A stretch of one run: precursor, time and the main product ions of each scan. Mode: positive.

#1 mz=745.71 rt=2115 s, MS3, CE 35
     Mass         I
 741.0640         2
 736.2219         8
 734.8037         3
 733.9672        23
 730.5793         2
 727.7658         8
 725.3559         5
 718.5874         1
 711.5367         2
 707.2949         5
 701.8819        17
 696.9159         3
 678.2812        12
 672.6401         5
 645.6669         3
 644.2264         2
 643.2933         3
 641.6296         2
 640.6003       100
 635.4200         3
 634.6356        15
 631.5766         9
 629.3570         4
 623.5703         2
 622.4533        10
 610.2309         2
 588.4644         2
 587.1868         3
 584.2925         2
 562.0509         4
 524.1641         9
 417.3482         2
 413.0795         1
 316.1335        13
 298.2419         3
 271.1478         1

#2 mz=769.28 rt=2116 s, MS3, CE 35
     Mass         I
 758.1963         6
 757.5378        19
 755.7703         2
 754.3441         5
 752.3874         2
 751.5162         3
 747.9096         5
 746.5661         3
 733.5517         8
 731.5955         6
 729.4160         2
 705.3090         2
 701.8784        26
 691.1254         5
 676.1204        15
 675.4429         5
 666.5281         2
 664.2984       100
 658.9761         6
 658.3578        30
 655.8903         2
 652.2613         4
 641.0925         2
 640.4595        10
 605.3954         3
 517.5880         4
 480.8965         1
 473.2536         2
 424.2266         2
 419.9969         2
 413.3716         2
 384.0692         2
 382.0256         1
 316.3002         3
 295.2926         3
 270.8936         3

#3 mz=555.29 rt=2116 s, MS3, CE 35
     Mass         I
 537.3382       100
 527.4042         6
 520.2880         1
 519.3056        36
 511.1840         5
 502.1702         1
 493.4266         1
 484.2073         7
 466.4257         1
 456.1516         1
 442.4727         2
 438.0911         1
 424.1695         3
 401.0480         1
 385.1475         2
 367.1071         3
 359.3441         2
 355.1330         1

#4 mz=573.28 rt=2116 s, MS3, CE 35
     Mass         I
 555.2973       100
 545.5273         1
 537.2802        54
 529.5756         3
 527.2397         1
 519.2711         3
 511.2239         1
 426.2221         1
 385.2964         2
 367.2242         1

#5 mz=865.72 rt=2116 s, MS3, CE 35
     Mass         I
 856.6486         9
 853.9235        45
 850.9025        63
 848.0734        35
 845.0083        31
 844.3991       100
 838.5498        45
 835.2852        10
 832.1946        21
 829.9798        12
 827.9909        34
 821.9037        73
 816.8856        24
 812.5802        17
 810.9066        12
 807.0021        17
 806.1938        90
 804.5279        19
 803.6880        15
 789.0918        22
 788.1907        18
 787.1693        25
 785.2568        10
 782.6470        23
 781.2584        15
 774.8124        18
 756.1122        15
 755.3499        78
 750.0531        28
 749.2389        13
 735.6302        13
 625.4063         9
 622.4249         9
 338.9999        11
 333.2805        18
 332.2192        65

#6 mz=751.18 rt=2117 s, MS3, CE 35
     Mass         I
 737.1446        11
 736.3071        14
 735.5319       100
 730.3868        38
 696.2693        61
 678.9019        53
 669.8918        19
 651.9636        31
 641.4262        24
 604.7066         5
 584.1003        55
 570.4713         6
 333.1879         9
 332.2837        39

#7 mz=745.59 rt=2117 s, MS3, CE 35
     Mass         I
 738.7626         1
 736.0588         2
 734.3553         4
 733.7184         5
 730.5596         8
 724.8688         2
 707.9091         8
 701.8137         8
 699.0673         1
 679.9582         2
 678.3477        23
 672.3014         4
 657.8653         4
 640.5273       100
 635.4873         2
 634.6790        11
 587.5636         1
 583.9554         4
 316.1348         4
 271.2020         2

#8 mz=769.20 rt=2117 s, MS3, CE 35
     Mass         I
 759.7454         9
 758.4866         4
 757.2739        13
 754.5218         6
 753.6519        12
 742.9608        10
 731.4787         7
 725.4843        18
 719.6391         5
 711.5781         3
 701.9241        34
 697.6146         5
 696.5211         2
 695.9182        14
 693.6083         5
 691.8704         1
 688.6890         2
 687.9976         3
 682.2589         8
 676.1261         1
 669.4700         1
 664.1715       100
 657.9891        18
 654.7509         7
 652.6649         3
 640.5491         9
 623.1509         4
 622.3887         5
 426.3496         2
 316.2043         3
 299.9721         2
 271.1781         4
 214.4504         2

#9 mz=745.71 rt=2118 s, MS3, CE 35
     Mass         I
 739.1755         4
 736.1716         2
 733.8714        54
 730.7042         6
 730.0956         9
 728.0774         2
 725.1887         5
 724.5475         1
 719.8641         2
 708.3018         6
 701.7208         2
 696.9649         4
 693.4536         3
 688.5405         1
 685.4092         5
 680.2208         3
 678.3271        18
 674.2063         2
 665.4149         6
 663.6391         3
 640.6273       100
 634.8175         8
 629.1614         3
 622.3558         5
 608.0505         2
 605.4769         1
 594.3325         3
 568.5153         2
 510.0685         2
 442.9766         2
 427.6389         2
 408.2229         3
 398.0565         3
 353.0359         2
 316.2516         3
 294.2803         3

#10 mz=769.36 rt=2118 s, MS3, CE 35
     Mass         I
 760.2911         6
 758.0087         7
 757.2762        28
 754.3945        28
 744.4343        13
 736.0235         5
 734.8353         3
 732.3179        12
 731.3116        21
 726.1962         6
 712.8261         5
 709.4614         2
 702.0366        50
 696.0225         6
 694.4737         4
 693.4663         4
 688.5750        10
 676.4951         6
 670.4589         3
 664.3410       100
 658.8508        13
 658.2103        41
 640.3798         8
 622.2836         4
 604.3857         2
 582.3821         9
 519.4739         3
 509.6932         3
 491.3940         7
 490.2594         7
 442.3105         2
 426.1760         3
 425.1353         1
 316.2823         5
 284.4069         1
 270.8495         6

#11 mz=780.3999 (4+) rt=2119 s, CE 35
     Mass         I
1996.4402         4
1992.8246         4
1987.5608         2
1986.4098         3
1984.7167         3
1982.3573         8
1978.9086         4
1973.8586         8
1972.5980        18
1969.2258         5
1956.2318         4
1919.0726         2
1892.9393         3
1890.6726         4
1890.0701         4
1826.6805         5
 980.3272         3
 969.4917         3
 968.4252       100
 962.3382        40
 956.4116        13
 914.6213         3
 913.9045         3
 908.2778         3
 896.4258        12
 886.3986         4
 877.4692         7
 853.6488         7
 847.7585         6
 767.2025        10
 762.7396         5
 750.9694         2
 735.6248         3
 726.6618         5
 719.0223         7
 717.7018         4

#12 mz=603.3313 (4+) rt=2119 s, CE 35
     Mass         I
1996.5663         7
1993.0930         3
1988.5715         5
1979.3939         3
1976.0184        15
1968.8009         6
1965.9650         9
1957.0930         3
1948.0305        10
1922.9938         3
1883.7892         4
1016.9271         3
 996.0257         3
 960.2493         6
 798.6171         7
 797.9587         5
 769.2958        93
 763.4747         7
 754.9913         4
 746.3406         6
 745.6328       100
 740.4611         5
 739.6584        31
 736.3050         4
 730.9509         4
 708.1053        19
 701.8973         7
 693.4256         8
 687.2217         4
 674.3825         4
 640.6776         4
 594.7552        36
 577.1872        57
 559.3235         8
 554.9548         5
 532.6069         4

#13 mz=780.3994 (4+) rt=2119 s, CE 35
     Mass         I
1997.1417         3
1993.8256         2
1992.1824        14
1991.4969         5
1990.8074         2
1975.1101         3
1966.3673         2
1964.9410         3
1956.9666         7
1940.1500         2
1938.1365         2
1935.5133         2
 986.6844         2
 980.3525         3
 974.5458         2
 968.4788       100
 962.4861        25
 956.4318         6
 932.4141         3
 914.5710         3
 906.4330         3
 896.4672         8
 886.3954         6
 877.4241         7
 871.4838         2
 853.8254         8
 847.8410         5
 841.8788         2
 767.1812         9
 762.6437         3
 751.1805         3
 740.3470         3
 726.5978         6
 722.2055         4
 719.0436         2
 710.5170         3

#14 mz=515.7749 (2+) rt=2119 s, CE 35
     Mass         I
 898.5344        16
 787.3370         3
 699.2850         1
 684.4523         1
 599.6343         1
 587.3427       100
 569.3552         8
 557.6163         2
 474.2558         2
 449.9293         2
 444.2761        71
 440.8829         3

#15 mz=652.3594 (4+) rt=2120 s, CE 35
     Mass         I
1999.5492         3
1996.6771         8
1995.6674         3
1993.3630         2
1986.7050         3
1985.9044         5
1968.2155         2
1958.8347         2
1949.2980         4
 909.8555         1
 839.5262         2
 821.1544       100
 815.2988         5
 812.6398         4
 811.9155         9
 783.5872         2
 751.0892        39
 706.8613         1
 682.0455         2
 609.0948         1
 492.8699         4
 357.3017         2

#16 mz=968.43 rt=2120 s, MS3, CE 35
     Mass         I
 956.8901         1
 954.1562         2
 953.2780         2
 951.6389         2
 950.6274         7
 947.0777         1
 944.4527         2
 918.8951         3
 914.4545         6
 908.4745         6
 902.1475         5
 897.2537         6
 896.3293       100
 894.8569         2
 890.3610         7
 887.3144         3
 886.4247        40
 880.3575         3
 879.7099         2
 864.0927         1
 861.3121         2
 860.4509         8
 857.2639         4
 852.3383         2
 851.4284         4
 849.0463         1
 845.2289         1
 843.2253         2
 837.5917         2
 828.5936         1
 791.5524         5
 782.0162         1
 781.2217         1
 743.8414         1

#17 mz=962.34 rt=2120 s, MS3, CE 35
     Mass         I
 944.3820         9
 917.2023         2
 908.9116         2
 908.2787         6
 902.3786        14
 897.1597         3
 896.3535       100
 895.2468         6
 890.5088        24
 889.1978         3
 888.4245         2
 887.0433        14
 886.2205        64
 884.0622         7
 880.3936        17
 874.5829         4
 869.8130         2
 861.1519         1
 860.4387         4
 858.5774         3
 854.3820         3
 851.4993         5
 849.0693         2
 837.7074         1
 828.5230         2
 824.5098         3
 795.1996         3
 791.7515         4
 791.0849         4
 755.3807         4
 600.9603         1
 479.9575         1

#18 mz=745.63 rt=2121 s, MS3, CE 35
     Mass         I
 736.2955         6
 735.1530         4
 734.1957         3
 733.4748         4
 730.2314        10
 725.2239         7
 720.4575         1
 717.5322         3
 708.0929        16
 701.8429        26
 697.0275         4
 696.2889         3
 691.0555         4
 678.3740        15
 673.4409         7
 668.8170         2
 665.3323         3
 641.4990         4
 640.6219       100
 637.5115         2
 635.9641         5
 634.8285        11
 622.1672         1
 620.0214         1
 378.3511         1
 317.3600         4
 316.3273        13

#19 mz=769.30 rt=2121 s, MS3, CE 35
     Mass         I
 759.5942         4
 757.4671        11
 754.4713         2
 751.7390         4
 741.0693         2
 735.2203         4
 733.9802         4
 731.6599         4
 731.0067         3
 725.9174         5
 725.2130         8
 720.7409         6
 708.0206         2
 706.4518         2
 702.1097        13
 697.8056         3
 695.7140         9
 693.4699         2
 691.7523         2
 677.1910         1
 676.2609         4
 667.6266         1
 665.6354         2
 664.3148       100
 658.3578        28
 652.7643         5
 641.1934         1
 640.4162         2
 622.8538         4
 584.3914         3
 527.5612         2
 425.2903         1
 323.3478         2
 316.0499        16
 311.3177         4
 294.0779         2

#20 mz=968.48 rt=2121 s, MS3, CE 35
     Mass         I
 956.3238         6
 952.3345         1
 950.4550        14
 944.3152         3
 942.0113         4
 933.2500         1
 914.5441         6
 908.4882        13
 902.7489         7
 901.2772         3
 897.2806         4
 896.3937       100
 890.6301        11
 886.3746        75
 880.5233         5
 876.8035         3
 872.0380         1
 869.8096         1
 863.5992         4
 860.3473        14
 858.6314         3
 857.4604        10
 852.8975         8
 851.7130         4
 849.3363         1
 842.8928         2
 841.5906         1
 840.9478         2
 838.0574         1
 837.2712         2
 819.3400         4
 804.0901         3
 795.5688         1
 791.3915         9
 781.2769         3
 750.2463         3

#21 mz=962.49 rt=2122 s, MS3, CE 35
     Mass         I
 940.0743         8
 927.1702         3
 925.1907         5
 923.6360         4
 913.5704         5
 908.1382        15
 897.7444        10
 896.4879       100
 891.0361         6
 890.3146        39
 887.3494        10
 886.4632        93
 880.7758        20
 877.3273         8
 865.1291         7
 861.2816         3
 860.3444        15
 859.0247         3
 855.1600         2
 852.9955        11
 851.9531         6
 837.3421         6
 818.7161         4
 796.7574         2
 793.5264         4
 791.2800        22
 785.2986        12
 781.6010        20
 775.5206        12
 763.5487         3
 754.2370         9
 737.8707        11
 723.1473         4
 677.2022         9
 663.0595         4
 486.8444         3

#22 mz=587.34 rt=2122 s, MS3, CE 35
     Mass         I
 570.3338         6
 569.3879       100
 559.4435         6
 552.3466         8
 551.3755        11
 543.5753         1
 534.2657         3
 533.3492         2
 525.5369         2
 500.3942         4
 486.3705         1
 482.4182         3
 472.3828         2
 468.3727         4
 464.3698         1
 459.1772         2
 440.5345         1
 438.3282         2
 357.2009         2
 344.1824         1
 244.1818         2
 231.0195         1

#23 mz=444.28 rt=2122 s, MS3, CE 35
     Mass         I
 427.8807         2
 427.2806       100
 426.2368        12
 409.1802         1
 357.2824         4
 347.2097         3
 330.4731         1
 329.6787         2
 314.4087         1
 312.0383        30
 294.1742        48
 265.5371         2
 246.1292        24
 229.0126         2
 214.8799         2
 199.0972         4
 187.1837         1
 181.0051         7
 133.1185         2

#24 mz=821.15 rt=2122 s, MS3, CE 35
     Mass         I
 811.7081       100
 809.5366        10
 805.9909         8
 805.1559         6
 803.8187         9
 802.9675        10
 796.5170         4
 795.5738         9
 788.7744         7
 788.0624         6
 783.7104        15
 782.8453         5
 782.1628         9
 777.3448        11
 773.5285         5
 762.0707         7
 757.4866         7
 755.7820        18
 754.6680         4
 750.7609         6
 749.9370         6
 743.4186         5
 740.4209         5
 734.8718         5
 734.2530        14
 716.1148         6
 707.7237         6
 706.5535        10
 699.2088         5
 682.5101         5
 681.7916        18
 643.4318        12
 632.8716         8
 624.8852         4
 615.1649         5
 406.4666         7

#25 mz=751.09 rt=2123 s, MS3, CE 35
     Mass         I
 741.6579         3
 739.0202         6
 735.4671         6
 733.9949         5
 730.4238         5
 713.6359         8
 712.6245         4
 711.9299         6
 708.5187         4
 706.7497       100
 701.2455        10
 698.5051         3
 697.5378        13
 694.4013        14
 692.4130        10
 688.4142         6
 686.6996         3
 685.4426         7
 675.4323         4
 674.5521         4
 673.0760         3
 671.0724         6
 669.0023         5
 658.0458         8
 655.4380         6
 643.6027         6
 642.4206         4
 641.7228         7
 638.1599         3
 635.9806         6
 576.5864         5
 537.3709         4
 529.9564         8
 513.2919         6
 370.7479         3
 356.7703         4

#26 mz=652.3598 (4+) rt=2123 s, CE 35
     Mass         I
1998.5090         3
1996.0603         2
1990.3884         2
1986.4622         2
1977.9493         3
1973.1183         1
1936.5208         5
1904.3352         1
1888.3822         1
1869.1617         2
1851.1750         1
 884.7411         2
 839.5153         2
 822.0266         2
 821.1378       100
 815.1379         4
 812.7181         2
 811.9434         7
 783.3448         1
 751.0733        32
 745.1078         1
 707.5698         2
 706.4958         1
 682.2296         1
 492.8563         3
 357.1909         2

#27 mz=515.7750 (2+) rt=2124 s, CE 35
     Mass         I
 898.5112        17
 787.4451         4
 785.4224         2
 599.6364         2
 587.3619       100
 569.3487         6
 557.5253         2
 474.2754         2
 444.3029        68
 440.8740         3

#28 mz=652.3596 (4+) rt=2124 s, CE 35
     Mass         I
1999.6603         2
1980.7001         4
1975.4681         3
1970.2687         1
1961.3827         1
1955.1448         1
1918.5211         4
 984.5496         1
 885.2784         1
 839.5506         1
 823.0220         1
 821.2114       100
 815.0582         2
 812.6137         3
 811.9291         6
 783.3232         2
 751.1545        37
 707.2433         1
 682.2459         1
 493.0632         4
 357.3290         2

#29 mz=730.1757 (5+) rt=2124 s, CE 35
     Mass         I
1997.2240        12
1993.5206         7
1988.8434         3
1981.7123         6
1978.0037         4
1973.9164         3
1961.4430         2
1915.9684         2
1891.4685         4
 981.2363         2
 877.6604         3
 876.4278       100
 871.9284        32
 864.9814         3
 856.0186         3
 854.6900       100
 854.0003         5
 851.2705         8
 850.5614         9
 849.9586        10
 847.3835         3
 846.5372         5
 822.6076        14
 821.8640         3
 817.8554         6
 797.1453        11
 719.9759         7
 718.2164         3
 703.7558         6
 701.2395         5
 697.7183         7
 683.8748         3
 680.3041         5
 661.7835         3
 654.7816         3
 613.9005         2

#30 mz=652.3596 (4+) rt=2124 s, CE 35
     Mass         I
1998.4236         6
1996.7469         3
1990.4222         1
1983.6698         2
1974.3361        13
1972.8977         3
1946.9314         2
1911.3381         1
 984.5449         1
 884.7631         3
 839.6251         2
 821.8369         3
 821.0170       100
 815.2081         3
 812.1679         7
 811.5323         3
 783.2372         2
 750.9474        41
 706.6884         2
 669.0604         1
 615.9690         1
 492.8918         4
 357.2974         3

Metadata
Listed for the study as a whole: food metagenome, blank sample
Mass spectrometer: LTQ-FT (Thermo Fisher Scientific)
Run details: organism: food metagenome; food: Yogurt
Data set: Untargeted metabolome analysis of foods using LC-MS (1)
